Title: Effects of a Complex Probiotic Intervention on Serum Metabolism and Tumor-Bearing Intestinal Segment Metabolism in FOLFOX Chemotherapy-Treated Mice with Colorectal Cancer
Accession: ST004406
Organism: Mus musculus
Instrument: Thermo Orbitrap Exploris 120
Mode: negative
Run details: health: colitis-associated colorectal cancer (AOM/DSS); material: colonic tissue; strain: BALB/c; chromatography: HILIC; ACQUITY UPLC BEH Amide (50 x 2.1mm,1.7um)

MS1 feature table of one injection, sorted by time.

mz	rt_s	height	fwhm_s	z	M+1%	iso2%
302.072	176	1.5e6	7	1	9	-
265.043	176	5.9e5	3	-	-	-
278.043	176	5.2e5	4	-	-	-
315.080	176	4.7e5	6	-	-	-
335.143	176	2.8e5	3	-	-	-
281.017	176	2.6e5	3	-	-	-
359.013	176	2.4e5	6	-	-	-
371.050	176	2.0e5	3	-	-	-
174.992	176	1.8e5	9	-	-	-
420.057	176	1.6e5	3	-	-	-
219.977	176	4.4e5	6	-	-	-
283.028	176	3.3e5	7	-	-	-
255.018	176	2.5e5	8	1	29	-
203.999	176	2.2e5	6	-	-	-
443.114	176	1.8e5	7	-	-	-
230.114	176	1.8e5	3	-	-	-
238.049	177	1.2e6	3	-	-	-
394.098	177	4.7e5	3	-	-	-
265.066	177	3.2e5	3	-	-	-
243.061	177	2.9e5	3	-	-	-
442.155	177	2.4e5	3	-	-	-
203.067	177	2.1e5	5	-	-	-
173.056	177	2.0e5	4	-	-	-
310.088	177	1.8e5	3	-	-	-
223.082	177	1.8e5	4	-	-	-
352.056	177	1.6e5	5	-	-	-
135.029	178	1.8e6	7	1	5	-
329.102	178	1.5e6	3	1	22	-
256.067	178	1.5e6	3	1	15	-
244.129	178	1.0e6	3	-	-	-
75.008	178	1.0e6	11	-	-	-
236.004	178	9.4e5	9	1	6	-
272.044	178	6.8e5	3	-	-	-
173.092	178	5.5e5	3	-	-	-
318.129	178	3.8e5	3	-	-	-
253.030	178	3.2e5	8	-	-	-
226.996	178	3.1e5	7	-	-	-
224.067	178	3.1e5	5	-	-	-
390.117	178	3.0e5	3	-	-	-
236.051	178	2.6e5	7	-	-	-
